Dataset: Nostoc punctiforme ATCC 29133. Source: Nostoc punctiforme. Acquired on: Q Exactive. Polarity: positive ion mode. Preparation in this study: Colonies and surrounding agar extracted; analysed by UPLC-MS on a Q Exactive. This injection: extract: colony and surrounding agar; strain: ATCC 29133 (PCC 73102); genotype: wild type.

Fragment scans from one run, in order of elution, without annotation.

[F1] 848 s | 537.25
90.9771	3
107.9669	21
167.0549	8
282.9035	8
285.2418	3
299.0605	23
300.0622	6
300.9163	3
301.0563	3
302.9285	5
415.0356	6
421.3365	6
421.8416	5
439.3474	10
451.3432	3
479.3373	7
497.3490	14
537.2496	100

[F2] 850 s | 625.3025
79.0271	3
104.1070	3
105.9191	3
107.9669	25
209.8001	2
346.1621	3
625.3021	100

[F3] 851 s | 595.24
51.9253	4
85.1155	4
90.9767	5
104.1068	11
107.9668	100
137.9776	4
282.9037	6
288.9201	18
299.0635	6
346.1617	10
355.0636	6
364.3684	5
455.3713	17
595.2463	9

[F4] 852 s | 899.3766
293.0531	15
311.0639	6
321.0478	36
363.0573	5
381.0679	5
423.0786	55
424.0829	6
437.0946	12
455.1051	37
456.1083	5
509.1152	5
529.2661	6
599.1460	23
600.1505	5
617.1570	100
618.1596	21
853.3690	38
854.3730	17

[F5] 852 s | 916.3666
293.0525	13
311.0647	5
321.0479	30
381.0690	5
423.0788	50
424.0824	7
437.0930	9
455.1051	30
456.1103	5
509.1177	6
529.2673	5
599.1472	24
600.1504	5
617.1571	100
618.1609	23
691.3223	4
853.3701	40
854.3723	18

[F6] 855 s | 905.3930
92.0462	9
107.9670	3
583.1840	10
623.1737	13
837.4051	100
838.4069	43
859.3784	4

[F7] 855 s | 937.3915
92.0395	9
293.0524	12
317.1775	4
335.0634	33
336.0694	4
437.0945	55
438.0989	4
455.1064	5
553.2671	5
613.1628	27
614.1649	4
631.1723	100
632.1762	28
851.4153	3
852.4171	3
891.3801	22
892.3815	9
935.5589	4

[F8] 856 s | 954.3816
107.9669	10
158.9962	5
293.0526	7
335.0617	34
400.9310	6
437.0943	56
438.0926	7
455.0965	6
545.3801	5
553.2632	5
592.3298	6
613.1591	27
631.1740	100
632.1783	19
745.7119	6
800.3860	6
891.3858	35
892.3908	8

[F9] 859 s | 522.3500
86.0601	5
104.1070	36
107.9667	19
184.0726	100
185.0763	5
282.9030	3
370.8738	3
437.3947	9
463.2183	6
504.3413	5
522.3527	6

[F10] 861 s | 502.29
107.9669	50
120.9663	8
164.0078	5
232.9273	22
250.9378	14
255.9422	5
325.2717	5
339.2883	11
350.8917	10
427.2214	5
435.3803	10
441.2351	22
442.2384	5
445.2316	30
446.2350	6
459.2464	100
460.2495	28
502.2879	8

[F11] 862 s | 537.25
92.0388	2
107.9668	17
167.0552	6
184.0729	2
282.9039	5
285.2431	2
299.0611	20
300.0619	5
301.0579	2
302.9294	5
415.0354	3
421.3323	7
421.8403	5
439.3428	10
451.3458	4
479.3374	9
497.3476	11
537.2496	100

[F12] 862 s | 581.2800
107.9668	8
353.2650	11
354.2688	5
421.8414	4
435.3824	6
441.2079	3
466.8192	6
475.2107	15
476.2118	4
492.8145	3
506.8179	5
508.7400	3
509.2418	2
512.2681	2
518.2541	4
531.7442	2
532.2431	2
581.2754	100

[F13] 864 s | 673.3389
53.9707	1
62.9834	1
69.9403	1
92.0472	2
107.9668	12
164.0074	1
176.9908	1
195.0029	4
269.0379	1
325.2729	5
330.9935	2
349.0048	8
350.0055	1
350.8906	2
472.9557	1
511.2873	5
531.4032	2
673.3386	100

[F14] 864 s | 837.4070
63.9355	2
107.9668	10
296.1719	2
386.0363	2
423.0791	2
818.4697	2
837.4057	100

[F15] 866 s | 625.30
84.8683	2
92.0394	12
107.9669	20
110.9597	2
119.8569	3
152.1062	3
283.9658	2
291.2585	3
316.7366	3
370.8750	3
413.2039	3
488.1222	3
625.3016	100

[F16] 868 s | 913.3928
293.0530	12
311.0640	6
335.0631	35
353.0737	4
377.0735	8
395.0838	5
437.0946	59
438.0988	12
455.1064	7
467.1055	4
529.2677	5
539.1283	4
613.1622	24
614.1648	6
631.1728	100
632.1754	20
867.3862	31
868.3920	14

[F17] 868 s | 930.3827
92.0462	4
293.0524	8
335.0631	35
377.0741	5
437.0949	59
438.0955	9
455.1060	6
529.2661	7
613.1644	23
614.1627	7
631.1732	100
632.1773	23
863.4214	5
867.3863	37
868.3843	14

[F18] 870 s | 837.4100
96.1351	6
107.9668	25
127.9041	7
324.7600	7
327.8527	6
475.0584	7
837.4079	100

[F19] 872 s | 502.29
107.9668	56
120.9659	8
220.9338	6
232.9271	17
250.9370	12
339.2870	7
350.8907	10
377.0603	5
427.2195	7
434.1950	8
435.3804	16
441.2354	17
442.2383	6
445.2310	26
446.2338	7
459.2462	100
460.2497	27
502.2855	9

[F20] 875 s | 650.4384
107.9669	14
121.1009	8
139.1113	9
155.0097	9
157.1221	4
184.0724	4
213.1472	11
325.2720	100
326.2756	15
437.3948	4
509.4179	59
510.4229	24

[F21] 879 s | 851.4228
74.0237	2
107.9668	11
111.1252	2
137.1803	2
312.6862	3
321.1192	3
395.8067	3
479.5261	2
510.5550	3
772.6390	4
851.4200	100

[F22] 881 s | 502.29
107.9667	55
120.9657	7
232.9270	17
250.9370	12
255.9429	6
339.2878	10
350.8912	8
351.0802	9
377.0595	26
435.3787	17
438.8273	6
441.2332	16
445.2301	26
459.1719	19
459.2448	100
459.6714	8
460.2487	24
502.2864	9

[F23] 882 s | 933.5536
92.0395	12
107.9667	8
583.1808	19
584.1875	8
605.1586	6
623.1748	10
624.1741	5
625.1865	5
655.3295	6
681.3318	6
855.4687	6
863.4221	89
864.2628	6
864.4213	100
864.8896	5
865.4301	34
886.4016	8
933.5477	77

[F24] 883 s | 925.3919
293.0530	15
311.0638	8
321.0476	38
363.0575	5
381.0698	4
423.0788	55
424.0822	9
437.0930	10
453.0900	5
455.1056	39
456.1091	6
509.1156	6
599.1481	25
600.1501	6
617.1575	100
618.1592	20
879.3849	32
880.3895	15

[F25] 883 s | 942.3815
107.9668	3
293.0528	13
321.0480	29
335.0643	3
423.0794	45
424.0818	7
437.0948	10
455.1051	33
456.1096	4
509.1186	4
599.1458	23
600.1497	7
617.1570	100
618.1590	21
680.6518	3
879.3829	41
880.3911	21

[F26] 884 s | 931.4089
583.1825	13
605.1673	5
623.1752	14
863.4209	100
864.4249	40
885.3967	7

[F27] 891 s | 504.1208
107.9669	74
277.1352	15
358.1613	52
358.6638	16
377.0588	16
419.1035	17
419.2387	86
420.2401	27
435.3781	24
436.3808	7
437.1157	30
437.3950	39
438.8278	13
441.2361	19
442.2390	12
445.2282	27
459.2461	100
460.2498	37

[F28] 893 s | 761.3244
261.0275	9
275.0416	9
279.0374	7
293.0531	29
309.0469	7
311.0635	6
321.0479	100
322.0509	9
437.0948	15
455.1049	34
456.1070	6
553.2660	6
589.5158	18
590.5196	7
675.3531	72
676.3571	34
677.3567	7
715.3145	7

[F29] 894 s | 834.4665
91.0392	7
92.0460	9
97.0285	4
107.9669	19
127.0386	5
145.0492	16
163.0592	21
228.8627	4
239.2371	30
313.2721	100
314.2753	21
331.2834	19
359.3923	4
548.2039	5
699.3536	75
700.3552	8
787.4738	6

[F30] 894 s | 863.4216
60.9699	3
66.9059	3
97.1342	3
107.9669	13
168.0222	3
198.9735	6
295.7607	4
300.8825	3
321.0480	17
455.1032	5
477.0884	13
701.3860	4
717.7910	4
779.4832	22
863.4197	100

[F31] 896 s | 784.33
195.0022	100
589.5185	4
591.5314	7
699.3524	40
700.3553	13

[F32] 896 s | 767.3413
71.0862	5
71.1027	4
92.0462	17
107.9670	54
163.1725	5
213.0748	5
339.2866	6
427.2941	7
461.1252	7
577.5157	78
578.5225	46
579.5222	9
584.7742	5
593.5390	7
608.4752	6
699.3539	100
700.3530	56

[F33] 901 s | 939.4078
107.9667	3
293.0531	9
311.0631	3
335.0631	31
336.0661	4
437.0952	47
438.0970	7
455.1062	7
467.1077	3
539.1259	4
613.1622	30
614.1638	4
631.1732	100
632.1755	22
680.6500	9
893.4075	19
894.4047	16

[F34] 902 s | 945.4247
92.0469	7
107.9671	16
597.1971	10
598.2039	3
877.4365	100
878.4404	52

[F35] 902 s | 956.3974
92.0471	6
107.1161	4
107.9669	17
213.9563	4
277.9207	7
293.0525	6
335.0620	31
362.8974	8
437.0940	34
467.1073	6
613.1605	22
631.1744	100
632.1731	22
776.2165	5
893.4024	35
894.4012	20

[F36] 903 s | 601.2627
90.1117	3
107.9668	100
122.0031	3
243.9406	8
287.1011	4
301.1531	6
311.0511	4
313.1168	6
407.8411	7
429.2455	4
437.3945	7
500.1342	12
542.1799	4
599.4477	21
601.2589	61

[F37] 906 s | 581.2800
92.0462	5
95.0853	1
107.9668	11
117.0041	1
196.9673	1
215.9445	1
282.0956	1
293.6814	1
338.7350	1
353.2625	5
433.1649	2
435.3779	8
475.2104	5
476.2081	2
581.2751	100

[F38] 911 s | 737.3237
261.0270	9
275.0425	8
279.0377	7
291.0373	6
293.0529	26
309.0476	6
311.0639	7
321.0479	100
322.0510	11
339.0583	5
362.0740	6
437.0946	18
455.1052	34
456.1084	6
529.2661	7
563.5012	13
564.5038	8
691.3183	12

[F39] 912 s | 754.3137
261.0272	8
275.0429	9
279.0374	6
291.0378	6
293.0531	24
311.0635	6
321.0480	100
322.0519	11
347.1705	55
347.6721	22
367.6835	6
428.1965	24
428.6983	12
437.0946	16
455.1053	33
529.2661	9
563.5005	9
691.3188	12

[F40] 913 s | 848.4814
97.0284	5
107.9668	5
127.0385	7
145.0492	17
159.0649	5
163.0592	8
177.0752	4
239.2363	22
313.2720	100
314.2761	17
331.2835	17
676.3574	27
677.3594	18
678.3613	4
779.4780	4

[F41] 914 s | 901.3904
107.9668	6
293.0531	15
311.0625	4
321.0482	36
381.0680	5
423.0789	59
437.0939	5
453.0883	4
455.1054	48
456.1074	4
599.1484	23
600.1492	6
617.1572	100
617.2557	4
618.1599	18
675.3450	16
855.3870	52
856.3860	18

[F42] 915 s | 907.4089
92.0464	5
107.9669	4
583.1813	12
605.1635	4
623.1703	14
624.1740	4
675.3520	6
713.2952	3
776.2903	4
839.4214	100
840.4236	47
861.4053	12

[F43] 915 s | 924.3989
92.0460	4
271.1428	12
675.3519	13
839.4202	100
840.4235	47

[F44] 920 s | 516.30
104.1069	7
107.9668	91
120.9661	12
164.0073	5
192.9436	6
260.9306	6
322.8654	4
339.2877	11
353.3024	5
405.1567	8
441.2362	21
442.2366	6
457.2311	5
459.2462	100
460.2498	30
473.2627	6

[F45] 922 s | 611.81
104.1071	6
107.9668	100
192.9438	7
288.9205	6
299.0607	6
355.0683	12
356.0689	5
356.8795	5
435.3773	6

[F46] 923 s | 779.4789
69.0705	4
75.0445	4
81.0705	3
92.0463	6
95.0859	11
107.9672	15
145.0999	4
198.9736	100
206.0184	4
501.2599	3
523.2396	4
589.5162	32
590.5189	6
591.5303	56
604.5258	3
605.5422	5
694.3943	4
779.4770	60

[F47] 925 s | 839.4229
86.0973	2
107.0578	3
107.9668	14
130.0695	3
187.0257	3
249.9238	3
358.9680	3
414.8411	5
524.1075	3
701.3706	5
702.3650	6
766.1984	3
839.4210	100

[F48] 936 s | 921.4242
597.1964	11
853.4359	100
854.4383	48

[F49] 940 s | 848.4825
91.0390	4
92.0466	4
97.0285	8
107.9666	7
127.0387	8
141.0543	3
145.0488	12
159.0645	9
163.0593	8
177.0751	11
198.9734	3
239.2357	26
240.2386	4
313.2723	100
314.2755	21
331.2831	24
437.1911	6
780.4702	6

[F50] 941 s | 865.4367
68.9665	1
85.8805	1
92.0390	3
107.9669	12
119.1555	1
155.1567	2
192.9443	2
198.9734	10
356.8821	2
374.0722	1
374.8954	1
441.8607	8
472.0506	2
703.3759	2
779.4802	14
780.4838	8
865.4364	100

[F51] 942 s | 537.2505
107.9670	15
167.0544	3
181.9947	9
184.0727	12
299.0598	11
300.0619	4
355.0690	2
415.0348	4
429.1651	7
435.1892	6
447.1798	40
448.1843	10
463.2180	6
470.1950	5
471.1940	2
490.2248	4
496.2371	5
537.2491	100

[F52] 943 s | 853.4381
107.9669	3
184.1222	2
250.0927	1
261.1917	1
425.1251	2
701.3693	35
702.3742	7
853.4364	100

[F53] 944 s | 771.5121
195.0022	100
577.5172	9
578.5201	4
599.5020	4
701.3687	23
702.3723	22
703.3745	8

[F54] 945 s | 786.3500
195.0022	29
477.0873	3
701.3685	100
702.3718	41
703.3751	4

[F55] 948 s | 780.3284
107.9671	10
198.9735	43
261.0262	6
275.0426	9
279.0376	10
293.0529	27
309.0486	7
321.0479	100
322.0509	10
362.0751	7
437.0941	18
455.1060	32
555.2823	7
573.2531	11
589.5167	7
591.5312	28
592.5361	14
717.3336	7

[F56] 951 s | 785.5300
195.0021	100
196.0064	4
591.5310	7
701.3685	63
702.3712	14

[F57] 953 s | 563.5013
57.0705	32
67.0548	19
69.0704	37
71.0861	48
81.0702	45
83.0858	52
85.1015	28
95.0857	69
97.1014	37
107.9669	36
109.1013	44
121.1012	20
123.1162	27
135.1158	21
311.2569	41
435.1833	19
496.2369	22
563.5007	100

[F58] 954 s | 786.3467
107.9668	11
184.0729	4
192.9434	4
195.0022	100
196.0055	5
277.9210	9
362.8983	6
591.5309	9
592.5334	4
613.5023	3
701.3683	24
702.3714	10

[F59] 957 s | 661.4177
107.9667	14
184.0728	27
407.3187	11
451.3439	32
452.3490	8
453.3590	100
454.3626	26
469.3529	15
471.3706	43
472.3745	15
494.3885	18
513.3851	8
525.3810	11
555.3916	24
556.3979	12
597.4011	15
615.4117	81
616.4136	38

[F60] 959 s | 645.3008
69.0452	76
92.0386	6
107.9668	28
185.0419	16
377.1713	11
391.1861	13
439.2597	12
453.3764	12
455.3908	5
483.2481	100
484.2522	37
497.4013	11
539.4138	17
540.4188	5
581.2349	6
581.4188	7
643.4741	72
645.3069	10

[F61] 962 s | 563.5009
57.0705	39
67.0548	24
69.0703	42
71.0861	52
81.0702	66
83.0859	60
85.1016	34
95.0858	66
97.1013	36
107.9666	18
109.1011	46
121.1010	20
123.1165	25
135.1162	23
149.1317	18
239.2363	26
311.2558	43
563.5007	100

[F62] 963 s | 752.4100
187.0572	11
563.5013	19
564.5040	8
578.5194	4
589.4014	5
599.4469	100
600.4503	39

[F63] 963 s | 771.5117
195.0022	80
577.5166	7
578.5198	4
599.4457	100
600.4497	82
601.4520	25
602.4580	4

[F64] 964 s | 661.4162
184.0726	9
407.3182	12
425.3284	14
451.3439	29
452.3448	9
453.3593	100
454.3629	27
469.3529	13
471.3702	49
472.3735	16
494.3855	11
525.3790	10
555.3907	23
556.3955	10
597.4007	20
598.4030	8
615.4117	76
616.4155	27

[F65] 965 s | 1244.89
599.4469	100
600.4503	39
601.4527	7
621.4285	20
622.4323	8

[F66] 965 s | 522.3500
86.0603	3
86.0968	4
104.1071	67
105.1105	4
184.0727	100
185.0764	6
504.3427	8
522.3531	12

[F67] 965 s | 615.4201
81.0703	3
92.0389	4
95.0859	5
121.1012	3
135.1167	4
307.3100	9
437.3953	29
438.3958	16
467.5290	3
475.3406	8
595.4156	4
597.4282	5
613.3371	7
613.4250	100
613.5696	5

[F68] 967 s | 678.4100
92.0467	27
184.0725	30
337.2029	29
421.2906	15
425.3297	21
451.2997	12
451.3518	16
453.3694	75
454.3620	25
467.3019	43
469.3146	21
471.3714	49
472.3746	26
515.3172	50
555.3894	29
597.3994	23
615.4134	100
616.4160	34

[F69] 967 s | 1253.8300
453.3616	4
615.4116	22
677.3680	100
678.4000	62

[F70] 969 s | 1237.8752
451.3450	4
453.3591	17
454.3635	3
471.3697	9
494.3850	3
513.3801	4
555.3906	9
597.4014	9
599.4466	15
600.4496	10
601.4533	5
615.4114	100
616.4149	29
633.4214	9
656.4368	4
661.4174	19
662.4193	6

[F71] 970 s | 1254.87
451.3523	3
453.3681	8
471.3707	5
511.3255	3
555.3912	5
597.4010	4
599.4484	3
615.4117	43
616.4146	12
631.3682	6
633.4203	4
677.3634	31
678.4069	100
679.4103	29

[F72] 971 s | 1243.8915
599.4465	100
600.4498	28
621.4281	20
622.4320	5

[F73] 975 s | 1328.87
577.5164	6
578.5204	9
599.4465	100
600.4495	27
621.4279	16
622.4310	4

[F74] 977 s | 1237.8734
451.3443	5
453.3590	17
454.3626	4
471.3694	10
494.3852	4
525.3813	3
555.3907	9
597.4015	9
599.4462	17
600.4505	12
601.4517	5
615.4115	100
616.4151	29
633.4212	9
656.4404	4
661.4172	20
662.4199	6
